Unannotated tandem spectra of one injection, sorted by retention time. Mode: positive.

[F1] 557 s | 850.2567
[223.0452] 20
[281.0379] 11
[284.9963] 16
[297.0697] 8
[299.0489] 29
[300.0495] 7
[341.0068] 10
[355.0601] 100
[356.0608] 32
[357.0588] 17
[359.0189] 29
[360.0195] 10
[371.0921] 38
[372.0941] 13
[373.0852] 9
[429.0824] 25
[430.0833] 9
[445.1148] 12

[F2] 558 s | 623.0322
[269.9226] 5
[287.9334] 5
[289.9285] 6
[331.9424] 10
[351.9499] 9
[393.9636] 18
[413.9712] 12
[415.9633] 8
[455.9817] 15
[457.9770] 7
[475.9887] 17
[477.9843] 40
[540.0035] 81
[541.0088] 12
[558.0150] 30
[565.4045] 32
[566.4073] 11
[623.0309] 100

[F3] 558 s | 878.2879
[299.0512] 5
[355.0611] 17
[356.0617] 7
[359.0474] 33
[360.0475] 10
[371.0925] 6
[433.0699] 34
[434.0705] 13
[435.0673] 7
[467.0968] 40
[468.0962] 12
[469.0948] 12
[541.1193] 100
[542.1197] 51
[543.1184] 33
[544.1184] 12
[615.1389] 12
[616.1424] 6

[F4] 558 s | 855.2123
[223.0459] 8
[284.9964] 6
[299.0504] 10
[300.0501] 6
[355.0603] 29
[356.0611] 20
[357.0589] 21
[358.0597] 6
[359.0192] 9
[360.0194] 7
[361.0181] 6
[371.0925] 9
[372.0930] 7
[373.0891] 8
[429.0824] 6
[430.0845] 6
[431.0818] 6
[855.2118] 100

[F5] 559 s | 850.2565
[223.0457] 20
[281.0375] 12
[284.9962] 16
[297.0696] 8
[299.0494] 31
[300.0501] 8
[341.0078] 11
[355.0605] 100
[356.0614] 36
[357.0589] 19
[359.0197] 30
[360.0199] 9
[371.0926] 36
[372.0932] 13
[373.0867] 8
[429.0829] 23
[430.0833] 11
[445.1147] 11

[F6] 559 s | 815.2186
[149.0197] 20
[167.0319] 19
[221.0659] 20
[225.0248] 18
[239.0782] 41
[240.0789] 10
[266.9846] 10
[281.0372] 21
[284.9961] 25
[299.0490] 58
[300.0491] 17
[301.0473] 10
[355.0606] 100
[356.0609] 38
[357.0586] 21
[359.0196] 24
[360.0203] 11
[415.0299] 19

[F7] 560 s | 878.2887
[299.0498] 6
[355.0605] 17
[356.0616] 7
[359.0473] 30
[360.0487] 9
[361.0461] 6
[433.0703] 32
[434.0707] 12
[435.0683] 6
[467.0975] 37
[468.0986] 14
[469.0961] 10
[541.1191] 100
[542.1202] 47
[543.1177] 38
[544.1193] 10
[615.1370] 11
[616.1388] 8

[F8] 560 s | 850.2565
[223.0458] 20
[281.0374] 10
[284.9965] 17
[297.0691] 8
[299.0491] 32
[300.0497] 9
[341.0079] 10
[355.0604] 100
[356.0614] 35
[357.0584] 18
[359.0197] 31
[360.0199] 9
[371.0925] 34
[372.0930] 11
[373.0857] 8
[429.0827] 23
[430.0835] 9
[445.1136] 10

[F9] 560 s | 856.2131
[223.0463] 5
[284.9972] 4
[299.0498] 6
[300.0506] 4
[301.0470] 4
[355.0609] 15
[356.0607] 12
[357.0590] 16
[358.0588] 7
[359.0201] 5
[359.0550] 3
[360.0202] 4
[361.0173] 6
[371.0926] 4
[372.0959] 3
[373.0901] 5
[431.0823] 5
[856.2127] 100

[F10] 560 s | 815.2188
[73.0104] 10
[149.0192] 21
[167.0314] 16
[221.0680] 24
[225.0251] 20
[239.0784] 45
[266.9835] 9
[281.0377] 22
[284.9954] 26
[299.0498] 64
[300.0480] 17
[344.9665] 8
[355.0600] 100
[356.0607] 27
[357.0581] 21
[359.0198] 27
[360.0197] 13
[415.0310] 18

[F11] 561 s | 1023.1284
[855.2129] 100
[856.2126] 80
[857.2121] 53
[858.2148] 37
[859.2127] 11
[860.2075] 4

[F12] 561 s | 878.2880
[299.0535] 11
[355.0602] 18
[356.0574] 13
[359.0475] 26
[433.0724] 33
[434.0719] 16
[467.0968] 49
[468.0954] 17
[469.0948] 15
[541.1203] 100
[542.1165] 55
[543.1204] 36
[565.4068] 9
[615.1376] 24
[617.1349] 8
[809.4527] 30
[810.4653] 9
[874.5883] 9

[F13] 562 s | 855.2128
[223.0466] 6
[225.0409] 4
[284.9954] 5
[299.0496] 14
[300.0514] 7
[301.0457] 6
[355.0607] 25
[356.0603] 12
[357.0583] 23
[358.0565] 5
[359.0196] 9
[360.0193] 6
[361.0193] 5
[371.0909] 11
[372.0937] 6
[373.0900] 6
[431.0817] 5
[855.2123] 100

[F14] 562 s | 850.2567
[223.0442] 17
[281.0379] 9
[284.9962] 14
[297.0699] 8
[299.0481] 30
[341.0085] 13
[355.0601] 100
[356.0610] 37
[357.0582] 23
[359.0199] 26
[360.0187] 11
[361.0172] 7
[371.0915] 32
[372.0929] 12
[373.0887] 9
[429.0817] 24
[430.0818] 8
[445.1135] 9

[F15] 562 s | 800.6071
[104.0758] 15
[132.0756] 6
[140.9486] 1
[178.0860] 1
[200.9376] 1
[223.0441] 1
[226.9333] 1
[299.0548] 1
[355.0635] 1
[415.0258] 1
[437.1922] 1
[472.3578] 1
[544.3592] 1
[545.3611] 1
[800.6079] 100

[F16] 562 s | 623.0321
[269.9207] 6
[290.9171] 5
[331.9429] 7
[351.9507] 7
[353.9455] 5
[373.9541] 6
[393.9633] 23
[413.9695] 11
[415.9615] 9
[455.9806] 17
[475.9897] 18
[477.9862] 30
[540.0038] 81
[541.0073] 9
[558.0153] 29
[565.4061] 66
[566.4080] 21
[623.0309] 100

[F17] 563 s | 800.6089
[86.0612] 1
[104.0758] 18
[105.0802] 2
[132.0749] 7
[133.0786] 1
[178.0852] 1
[194.9830] 1
[200.9317] 1
[223.0466] 1
[226.9373] 1
[299.0484] 1
[355.0587] 2
[356.0618] 1
[472.3620] 2
[519.0946] 1
[544.3558] 1
[798.5222] 1
[800.6080] 100

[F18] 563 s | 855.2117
[223.0459] 7
[284.9979] 4
[299.0507] 13
[301.0448] 4
[355.0610] 24
[356.0627] 16
[357.0573] 19
[358.0607] 5
[359.0194] 8
[360.0209] 7
[361.0182] 7
[371.0917] 8
[372.0908] 6
[373.0883] 7
[374.0876] 4
[430.0860] 6
[431.0812] 5
[855.2115] 100

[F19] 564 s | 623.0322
[269.9194] 8
[289.9302] 5
[331.9449] 9
[351.9497] 5
[393.9630] 20
[413.9692] 12
[415.9643] 10
[416.9553] 5
[455.9815] 11
[457.9749] 9
[475.9929] 19
[477.9849] 32
[540.0032] 81
[541.0050] 11
[558.0146] 24
[565.4054] 73
[566.4076] 22
[623.0319] 100

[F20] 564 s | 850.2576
[223.0460] 20
[225.0243] 10
[281.0370] 12
[284.9996] 22
[297.0705] 14
[299.0488] 44
[341.0081] 10
[355.0603] 100
[356.0612] 46
[357.0585] 26
[359.0197] 41
[360.0195] 13
[361.0140] 10
[371.0934] 38
[372.0952] 15
[429.0799] 31
[430.0848] 16
[445.1148] 12

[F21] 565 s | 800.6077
[86.0625] 1
[90.9463] 1
[104.0754] 18
[105.0792] 1
[132.0741] 9
[158.9393] 2
[178.0855] 1
[184.8683] 1
[216.9038] 1
[223.0457] 2
[226.9290] 2
[284.7981] 1
[352.7917] 1
[355.0595] 2
[472.3706] 1
[553.3817] 1
[661.4742] 1
[800.6059] 100

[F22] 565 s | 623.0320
[269.9216] 5
[287.9347] 5
[331.9456] 6
[351.9524] 7
[393.9644] 25
[395.9619] 6
[413.9733] 6
[415.9656] 10
[455.9834] 17
[457.9757] 6
[475.9905] 20
[477.9867] 28
[540.0023] 86
[541.0052] 10
[558.0142] 30
[565.4039] 74
[566.4078] 20
[623.0323] 100

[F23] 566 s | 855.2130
[224.0458] 6
[297.0706] 6
[299.0494] 10
[355.0574] 29
[356.0585] 21
[357.0565] 29
[358.0574] 5
[359.0207] 11
[360.0219] 10
[361.0142] 6
[371.0912] 18
[372.0925] 8
[373.0897] 9
[429.0848] 8
[430.0821] 8
[565.4020] 7
[851.5883] 5
[855.2126] 100

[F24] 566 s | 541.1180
[73.0111] 2
[149.0192] 3
[150.0185] 1
[169.0306] 1
[223.0511] 2
[281.0377] 1
[282.0370] 2
[282.2704] 1
[283.0378] 2
[283.2680] 1
[299.0493] 4
[300.0508] 3
[301.0479] 7
[302.0527] 1
[328.9567] 1
[346.9630] 3
[417.0259] 2
[541.1179] 100

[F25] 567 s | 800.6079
[86.0639] 1
[104.0748] 13
[105.0812] 1
[132.0750] 9
[158.9483] 1
[178.0817] 1
[184.8642] 1
[223.0412] 1
[226.9326] 2
[299.0495] 1
[355.0598] 1
[356.0642] 2
[800.6073] 100

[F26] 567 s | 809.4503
[64.9402] 1
[158.9394] 1
[218.9007] 1
[271.1532] 1
[272.1617] 1
[329.0181] 1
[553.2051] 9
[554.2073] 2
[555.1837] 1
[565.4113] 1
[583.2499] 10
[584.2543] 4
[585.2464] 1
[624.4761] 1
[751.5470] 1
[752.5463] 1
[807.4389] 1
[809.4506] 100

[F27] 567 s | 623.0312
[125.9643] 7
[269.9229] 6
[289.9281] 6
[331.9425] 10
[385.2408] 9
[393.9648] 20
[413.9705] 14
[415.9671] 12
[455.9828] 19
[475.9924] 20
[477.9837] 35
[540.0048] 86
[541.0041] 9
[558.0165] 35
[565.4049] 94
[566.4118] 31
[567.4125] 7
[623.0324] 100

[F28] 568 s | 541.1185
[147.0408] 2
[149.0198] 4
[168.0307] 2
[281.0407] 1
[282.0379] 2
[282.2647] 1
[283.0350] 4
[283.2684] 2
[284.0395] 2
[299.0500] 3
[300.0511] 3
[301.0484] 5
[346.9575] 2
[361.0178] 1
[416.0254] 1
[417.0340] 2
[499.2713] 2
[541.1183] 100

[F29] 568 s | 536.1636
[149.0201] 54
[167.0324] 41
[223.0464] 12
[225.0238] 18
[239.0784] 10
[281.0370] 52
[282.0376] 11
[282.2654] 30
[283.2667] 10
[299.0474] 100
[300.0502] 23
[301.0497] 27
[326.9555] 16
[341.0087] 9
[344.9684] 28
[359.0172] 14
[415.0301] 25
[416.0326] 11

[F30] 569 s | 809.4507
[158.9371] 1
[200.9333] 1
[270.9781] 1
[271.1501] 2
[284.8015] 1
[319.2305] 1
[329.0190] 1
[336.9747] 1
[478.9031] 1
[481.3260] 1
[553.2040] 6
[554.2084] 2
[565.4086] 1
[583.2521] 12
[583.4044] 1
[584.2596] 2
[585.2514] 1
[809.4511] 100

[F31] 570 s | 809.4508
[148.9964] 1
[216.9016] 1
[238.0563] 1
[270.9742] 2
[271.1488] 1
[329.0146] 1
[375.9236] 1
[553.2033] 8
[554.2095] 3
[555.2025] 1
[565.4020] 1
[583.2530] 12
[584.2548] 5
[585.2559] 1
[809.4496] 100

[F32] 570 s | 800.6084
[104.0753] 13
[105.0818] 2
[132.0739] 6
[216.9041] 1
[226.9333] 1
[248.9764] 1
[252.8634] 1
[355.0514] 1
[361.0195] 1
[437.1820] 1
[472.3736] 1
[635.4611] 1
[797.4990] 1
[797.6260] 1
[800.6065] 100

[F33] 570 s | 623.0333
[331.9402] 11
[351.9483] 9
[393.9610] 18
[413.9673] 13
[415.9638] 11
[455.9823] 28
[457.9770] 7
[475.9912] 20
[477.9850] 36
[478.9853] 7
[521.3829] 8
[540.0040] 100
[541.0073] 11
[558.0113] 31
[565.4047] 86
[566.4099] 24
[567.4139] 6
[623.0312] 100

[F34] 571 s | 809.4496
[200.9356] 1
[206.0445] 1
[216.9065] 1
[226.9396] 1
[270.9685] 2
[271.1500] 2
[329.0093] 1
[359.0439] 1
[437.1924] 1
[507.1145] 1
[553.2040] 9
[554.2025] 2
[583.2507] 12
[584.2552] 4
[585.2521] 1
[805.5170] 1
[809.4492] 100

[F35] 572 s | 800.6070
[104.0758] 19
[132.0754] 6
[158.9395] 1
[162.9743] 1
[184.8668] 1
[223.0445] 1
[226.9318] 3
[284.7970] 1
[294.9283] 1
[300.0440] 1
[355.0649] 2
[635.4640] 1
[800.6066] 100

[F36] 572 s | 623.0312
[125.9635] 6
[331.9439] 10
[351.9488] 7
[393.9610] 16
[413.9696] 12
[415.9651] 11
[455.9824] 14
[457.9767] 7
[475.9874] 17
[477.9811] 29
[478.9786] 6
[521.3800] 6
[540.0021] 83
[541.0032] 8
[558.0153] 33
[565.4067] 100
[566.4118] 26
[623.0314] 78

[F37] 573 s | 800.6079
[73.0110] 1
[86.0620] 1
[104.0764] 13
[109.0478] 1
[132.0744] 11
[133.0766] 1
[158.9378] 2
[170.9455] 1
[178.0855] 2
[226.9325] 5
[294.9271] 1
[355.0547] 1
[472.3589] 1
[475.3673] 1
[545.3610] 1
[747.6418] 1
[800.6069] 100

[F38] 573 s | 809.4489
[99.0891] 1
[226.9308] 2
[270.9695] 2
[271.1527] 2
[274.0794] 1
[553.2034] 9
[554.2028] 3
[556.2107] 1
[565.4031] 2
[583.2545] 13
[584.2519] 5
[585.2487] 2
[587.5679] 1
[624.4854] 2
[688.5009] 2
[809.4500] 100

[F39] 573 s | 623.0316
[245.9186] 4
[291.9232] 4
[331.9403] 10
[393.9644] 20
[413.9715] 15
[415.9681] 10
[455.9817] 17
[457.9831] 4
[475.9906] 16
[477.9848] 33
[521.3792] 6
[540.0038] 74
[541.0056] 9
[558.0119] 25
[559.0129] 5
[565.4062] 100
[566.4083] 25
[623.0313] 93

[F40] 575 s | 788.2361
[216.9020] 10
[226.9344] 10
[230.9771] 7
[237.0651] 9
[299.0482] 7
[341.0084] 7
[355.0587] 24
[356.0620] 13
[357.0620] 8
[371.0926] 25
[372.0909] 10
[521.3700] 8
[550.2457] 7
[561.4486] 100
[562.4498] 19
[565.4039] 41
[566.4049] 11
[624.4792] 10

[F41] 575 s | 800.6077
[104.0754] 23
[105.0774] 1
[132.0746] 10
[178.0843] 3
[216.9095] 2
[226.9333] 6
[472.3587] 2
[520.2612] 1
[637.4263] 1
[797.2296] 2
[798.2054] 2
[800.6080] 100

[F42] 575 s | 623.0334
[289.9308] 7
[331.9487] 6
[333.9377] 6
[373.9573] 5
[391.9658] 5
[393.9657] 13
[413.9714] 11
[415.9653] 7
[455.9802] 15
[475.9879] 14
[477.9845] 29
[521.3840] 5
[540.0038] 62
[541.0108] 6
[558.0164] 21
[565.4051] 100
[566.4080] 26
[623.0330] 96

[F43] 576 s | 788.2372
[223.0443] 17
[225.0280] 7
[237.0633] 43
[281.0372] 16
[284.9958] 20
[297.0700] 8
[299.0490] 33
[355.0610] 100
[356.0599] 21
[357.0608] 9
[359.0204] 27
[371.0929] 22
[372.0960] 12
[429.0819] 18
[445.1147] 8
[561.4475] 30
[562.4583] 13
[565.4049] 22

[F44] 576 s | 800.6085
[104.0766] 14
[105.0815] 1
[132.0753] 13
[158.9407] 2
[176.9761] 1
[226.9332] 5
[297.0828] 1
[299.0468] 1
[311.1334] 1
[355.0788] 1
[430.9054] 2
[521.0165] 1
[545.3728] 1
[796.5520] 2
[797.2013] 14
[797.5967] 2
[798.2090] 8
[800.6082] 100

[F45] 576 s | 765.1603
[158.9413] 3
[223.0453] 10
[224.0450] 4
[225.0418] 4
[283.0347] 3
[284.9950] 5
[286.9955] 3
[299.0511] 8
[300.0497] 6
[301.0472] 7
[355.0610] 11
[356.0602] 9
[357.0604] 16
[359.0185] 4
[373.0904] 6
[431.0783] 3
[602.4988] 3
[765.1603] 100

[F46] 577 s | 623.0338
[269.9220] 6
[291.9274] 6
[331.9436] 10
[393.9630] 18
[413.9732] 6
[415.9665] 17
[455.9822] 13
[457.9776] 6
[475.9898] 16
[477.9842] 32
[521.3773] 8
[540.0035] 68
[541.0059] 12
[558.0151] 21
[565.4066] 97
[566.4089] 25
[567.4081] 8
[623.0327] 100

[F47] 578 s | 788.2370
[149.0204] 11
[223.0449] 18
[225.0254] 12
[237.0621] 66
[238.0630] 13
[281.0381] 18
[284.9967] 22
[299.0490] 44
[341.0074] 13
[355.0604] 100
[356.0626] 39
[357.0599] 14
[359.0184] 41
[360.0193] 14
[371.0924] 38
[429.0838] 27
[445.1163] 11
[561.4497] 13

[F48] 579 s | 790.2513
[223.0458] 16
[225.0271] 14
[237.0625] 85
[238.0630] 17
[281.0385] 18
[284.9962] 24
[299.0488] 45
[300.0494] 15
[341.0070] 16
[355.0605] 100
[356.0609] 35
[357.0575] 20
[359.0190] 44
[360.0200] 18
[371.0919] 30
[372.0933] 13
[429.0813] 26
[430.0832] 12

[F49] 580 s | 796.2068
[104.0751] 27
[132.0739] 23
[226.9375] 17
[237.0629] 52
[239.0686] 16
[286.9925] 17
[299.0477] 24
[301.0458] 20
[355.0602] 29
[356.0571] 32
[357.0583] 27
[358.0566] 21
[361.0187] 22
[362.0120] 22
[432.0851] 18
[565.4086] 39
[566.4082] 31
[796.2117] 100

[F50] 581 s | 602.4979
[104.0757] 34
[105.0793] 2
[132.0744] 13
[132.9559] 1
[158.9383] 1
[320.2439] 2
[602.4976] 100

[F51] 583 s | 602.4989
[86.0613] 1
[104.0757] 26
[105.0788] 1
[132.0745] 10
[158.9393] 1
[160.9903] 1
[198.9700] 1
[226.9330] 1
[239.0278] 1
[321.1515] 1
[425.4010] 1
[549.3254] 1
[561.0336] 1
[602.4976] 100

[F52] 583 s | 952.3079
[355.0623] 16
[359.0474] 11
[429.0781] 8
[433.0680] 53
[434.0675] 21
[435.0630] 9
[467.0961] 37
[468.0962] 11
[469.0959] 11
[507.0890] 22
[508.0906] 8
[541.1182] 100
[542.1177] 62
[543.1166] 35
[544.1182] 16
[615.1347] 23
[616.1411] 18
[617.1390] 11

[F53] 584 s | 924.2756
[223.0453] 17
[281.0368] 11
[284.9958] 15
[297.0685] 9
[299.0490] 28
[341.0078] 11
[355.0598] 100
[356.0613] 31
[357.0580] 18
[359.0188] 32
[360.0193] 11
[371.0919] 48
[372.0926] 16
[373.0845] 11
[429.0812] 38
[430.0835] 16
[445.1146] 17
[446.1142] 8

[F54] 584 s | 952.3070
[355.0598] 11
[359.0425] 6
[429.0827] 6
[433.0697] 46
[434.0700] 16
[435.0675] 11
[467.0973] 29
[468.1004] 12
[469.0968] 7
[507.0898] 15
[541.1178] 100
[542.1174] 47
[543.1169] 42
[544.1185] 12
[545.1165] 5
[615.1396] 26
[616.1412] 13
[617.1389] 7

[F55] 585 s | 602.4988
[90.9442] 1
[95.0535] 1
[104.0758] 29
[105.0788] 2
[132.0751] 10
[133.0797] 2
[318.2071] 1
[437.1886] 1
[602.4983] 100

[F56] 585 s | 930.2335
[223.0457] 15
[299.0492] 19
[300.0504] 11
[301.0464] 11
[355.0608] 52
[356.0614] 41
[357.0587] 52
[358.0604] 19
[359.0204] 19
[360.0205] 14
[361.0167] 19
[371.0915] 24
[372.0939] 15
[373.0896] 20
[429.0831] 13
[430.0834] 15
[431.0815] 17
[930.2325] 100

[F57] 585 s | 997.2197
[433.0690] 50
[434.0700] 24
[435.0675] 11
[467.0988] 27
[468.0991] 9
[507.0917] 18
[508.0931] 9
[541.1173] 100
[542.1192] 46
[543.1171] 36
[544.1164] 9
[615.1383] 23
[616.1384] 11
[929.2299] 74
[930.2333] 67
[931.2305] 49
[932.2298] 31
[933.2276] 16

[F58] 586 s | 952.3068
[355.0601] 12
[356.0601] 6
[359.0482] 8
[429.0808] 6
[433.0692] 39
[434.0696] 11
[435.0673] 6
[467.0966] 30
[468.0969] 13
[469.0941] 9
[507.0903] 16
[541.1179] 100
[542.1188] 45
[543.1162] 30
[544.1163] 14
[615.1384] 24
[616.1380] 12
[617.1375] 8

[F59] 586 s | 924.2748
[223.0451] 16
[281.0370] 10
[284.9958] 14
[297.0686] 8
[299.0491] 27
[341.0068] 10
[355.0601] 100
[356.0608] 31
[357.0585] 20
[359.0190] 32
[360.0197] 10
[371.0919] 46
[372.0925] 16
[373.0870] 10
[429.0822] 35
[430.0823] 15
[431.0810] 8
[445.1136] 17

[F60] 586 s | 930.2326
[223.0457] 11
[299.0499] 18
[300.0494] 12
[301.0472] 15
[355.0603] 56
[356.0610] 40
[357.0581] 51
[358.0590] 19
[359.0196] 18
[360.0184] 13
[361.0172] 19
[371.0920] 18
[372.0932] 15
[373.0904] 19
[429.0813] 16
[430.0824] 14
[431.0818] 18
[930.2314] 100

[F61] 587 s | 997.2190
[433.0700] 47
[434.0702] 20
[435.0684] 10
[467.0959] 29
[468.0959] 9
[507.0905] 19
[508.0925] 10
[541.1176] 100
[542.1179] 54
[543.1163] 31
[544.1154] 11
[615.1386] 23
[616.1399] 12
[929.2314] 75
[930.2321] 68
[931.2299] 59
[932.2322] 29
[933.2271] 14

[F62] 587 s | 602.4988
[104.0755] 24
[105.0815] 1
[132.0750] 9
[133.0795] 1
[318.2278] 6
[320.2494] 1
[425.3912] 1
[600.4940] 1
[602.4982] 100

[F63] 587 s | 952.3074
[355.0612] 11
[357.0569] 5
[359.0405] 7
[371.0932] 5
[433.0698] 34
[434.0700] 13
[435.0689] 9
[467.0974] 32
[468.1004] 13
[469.0976] 9
[507.0895] 13
[541.1185] 100
[542.1195] 50
[543.1163] 30
[544.1216] 10
[615.1396] 23
[616.1388] 11
[617.1373] 10

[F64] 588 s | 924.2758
[223.0462] 15
[281.0368] 11
[284.9967] 15
[297.0685] 9
[299.0488] 29
[341.0086] 9
[355.0602] 100
[356.0603] 30
[357.0575] 21
[359.0197] 36
[360.0193] 9
[361.0173] 7
[371.0929] 44
[372.0917] 16
[373.0850] 8
[429.0816] 33
[430.0835] 12
[445.1135] 14

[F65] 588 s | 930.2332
[223.0481] 12
[284.9960] 10
[299.0489] 14
[300.0492] 12
[301.0493] 9
[355.0592] 52
[356.0621] 32
[357.0576] 41
[358.0596] 16
[359.0203] 17
[360.0204] 15
[361.0184] 14
[371.0940] 19
[373.0897] 22
[429.0850] 9
[431.0837] 19
[432.0869] 8
[930.2323] 100

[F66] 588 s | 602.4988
[90.9431] 1
[104.0752] 24
[105.0799] 2
[106.0821] 1
[132.0749] 7
[133.0742] 1
[146.9764] 1
[158.9373] 1
[195.0830] 1
[200.9276] 1
[216.9089] 1
[226.9349] 2
[318.2289] 17
[319.2304] 2
[425.3888] 1
[533.0664] 1
[602.4986] 100

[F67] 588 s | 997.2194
[226.9351] 14
[359.0519] 14
[433.0672] 41
[434.0743] 9
[435.0695] 13
[467.1002] 13
[468.0966] 10
[507.0879] 14
[541.1201] 100
[542.1161] 43
[543.1122] 29
[615.1412] 13
[616.1533] 9
[929.2303] 55
[930.2338] 54
[931.2245] 48
[932.2299] 30
[933.2319] 10

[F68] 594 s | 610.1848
[149.0192] 12
[167.0329] 12
[221.0658] 20
[222.0674] 7
[239.0788] 33
[240.0789] 8
[266.9836] 11
[281.0374] 17
[284.9955] 34
[285.9958] 9
[299.0494] 33
[300.0495] 8
[355.0597] 100
[356.0612] 34
[357.0578] 17
[400.9766] 13
[415.0291] 10
[418.9886] 13

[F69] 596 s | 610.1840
[73.0103] 9
[149.0197] 16
[167.0317] 16
[221.0660] 21
[239.0778] 41
[240.0792] 7
[266.9836] 15
[281.0370] 17
[284.9962] 35
[285.9967] 9
[299.0485] 42
[300.0494] 10
[355.0601] 100
[356.0604] 38
[357.0584] 20
[400.9772] 9
[415.0295] 8
[418.9883] 14

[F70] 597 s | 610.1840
[73.0103] 10
[149.0193] 16
[167.0321] 14
[221.0656] 21
[239.0781] 38
[240.0791] 10
[266.9837] 14
[281.0374] 14
[284.9960] 36
[285.9962] 8
[299.0490] 38
[300.0494] 11
[355.0601] 100
[356.0606] 36
[357.0580] 21
[400.9782] 10
[415.0287] 11
[418.9874] 13

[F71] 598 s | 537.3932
[223.0455] 1
[226.9311] 1
[264.2550] 1
[282.2664] 3
[283.2628] 1
[299.0444] 1
[299.2936] 1
[369.1962] 1
[534.4991] 1
[537.3920] 100

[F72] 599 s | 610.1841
[73.0104] 10
[149.0195] 16
[167.0319] 18
[221.0662] 22
[239.0781] 37
[240.0788] 9
[266.9849] 16
[281.0369] 16
[284.9968] 42
[285.9971] 10
[299.0491] 39
[300.0496] 10
[355.0601] 100
[356.0610] 36
[357.0584] 20
[400.9778] 12
[415.0302] 10
[418.9892] 13

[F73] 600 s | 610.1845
[73.0104] 10
[149.0193] 10
[167.0328] 20
[221.0661] 18
[239.0780] 34
[240.0812] 8
[266.9852] 12
[281.0383] 15
[284.9968] 40
[285.9951] 9
[299.0487] 30
[300.0514] 15
[344.9669] 9
[355.0604] 100
[356.0613] 33
[357.0599] 22
[400.9786] 10
[418.9893] 12

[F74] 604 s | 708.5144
[226.9292] 3
[439.1975] 16
[440.2015] 5
[495.2644] 90
[496.2654] 28
[497.2656] 5
[551.3290] 100
[552.3309] 43
[553.3279] 6
[607.3911] 98
[608.3953] 48
[609.3970] 7
[663.4564] 65
[664.4578] 26
[665.4675] 9
[705.4645] 2

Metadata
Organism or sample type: Cyanobacteria
Mass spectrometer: maXis
Sample: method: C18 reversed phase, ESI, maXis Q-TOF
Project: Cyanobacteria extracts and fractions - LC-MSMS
